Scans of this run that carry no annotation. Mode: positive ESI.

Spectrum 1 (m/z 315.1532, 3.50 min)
mz = np.array([110.072, 122.968, 135.066, 150.068, 151.060, 154.083, 177.109, 179.001, 257.898, 260.067])
intensity = np.array([32, 33, 67, 31, 29, 29, 100, 31, 29, 29])

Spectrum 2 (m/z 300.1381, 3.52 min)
mz = np.array([129.023, 131.023, 171.038, 171.066, 173.063, 199.036, 201.034, 241.085, 243.084, 259.098])
intensity = np.array([89, 41, 29, 41, 22, 83, 53, 100, 25, 28])

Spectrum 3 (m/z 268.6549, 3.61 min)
mz = np.array([110.034, 135.030, 140.084, 152.056, 153.040, 155.089, 170.086, 181.109, 209.138, 239.116])
intensity = np.array([27, 44, 34, 100, 23, 27, 24, 23, 29, 44])

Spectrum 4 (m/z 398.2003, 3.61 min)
mz = np.array([105.066, 168.968, 186.939, 193.070, 193.129, 194.128, 209.101, 211.112, 211.142, 322.222])
intensity = np.array([25, 24, 27, 27, 26, 29, 35, 27, 100, 26])

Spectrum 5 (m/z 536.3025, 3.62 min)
mz = np.array([153.079, 195.124, 209.139, 237.172, 238.176, 249.954, 309.187, 312.208, 339.199, 340.200])
intensity = np.array([35, 100, 54, 87, 39, 35, 48, 44, 81, 43])

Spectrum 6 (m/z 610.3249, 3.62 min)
mz = np.array([113.884, 126.059, 144.963, 206.057, 239.115, 277.134, 291.172, 302.154, 321.125, 339.129])
intensity = np.array([31, 34, 31, 71, 76, 48, 50, 54, 47, 100])

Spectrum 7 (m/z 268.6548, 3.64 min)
mz = np.array([99.045, 134.048, 135.032, 145.054, 152.056, 164.063, 166.079, 195.122, 209.145, 239.113])
intensity = np.array([38, 24, 29, 24, 100, 31, 36, 28, 45, 32])

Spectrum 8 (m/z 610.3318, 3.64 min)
mz = np.array([181.135, 196.074, 224.070, 225.069, 237.101, 239.117, 267.107, 291.174, 302.149, 339.135])
intensity = np.array([61, 61, 98, 53, 54, 82, 67, 54, 64, 100])

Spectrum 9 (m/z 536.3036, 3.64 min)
mz = np.array([49.041, 181.086, 195.122, 196.125, 209.140, 237.169, 267.146, 311.214, 312.210, 339.203])
intensity = np.array([30, 28, 100, 36, 42, 62, 38, 53, 37, 81])

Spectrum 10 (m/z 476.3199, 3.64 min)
mz = np.array([123.114, 135.050, 136.044, 136.111, 156.942, 192.074, 238.110, 239.114, 303.029, 375.226])
intensity = np.array([24, 40, 27, 27, 24, 25, 79, 45, 26, 100])

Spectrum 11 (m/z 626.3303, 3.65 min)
mz = np.array([212.071, 213.071, 220.097, 255.117, 265.095, 283.106, 284.118, 291.168, 337.121, 362.145])
intensity = np.array([65, 60, 60, 60, 52, 94, 58, 62, 81, 100])

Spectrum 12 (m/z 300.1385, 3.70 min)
mz = np.array([100.990, 129.021, 130.025, 131.017, 171.043, 171.069, 199.038, 217.049, 241.085, 243.081])
intensity = np.array([21, 100, 14, 23, 11, 13, 44, 12, 40, 12])

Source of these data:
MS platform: maXis
Run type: standard
Extract: methanol
Dose: 10 µM
Dataset: NIH Pharmacologically Active Library
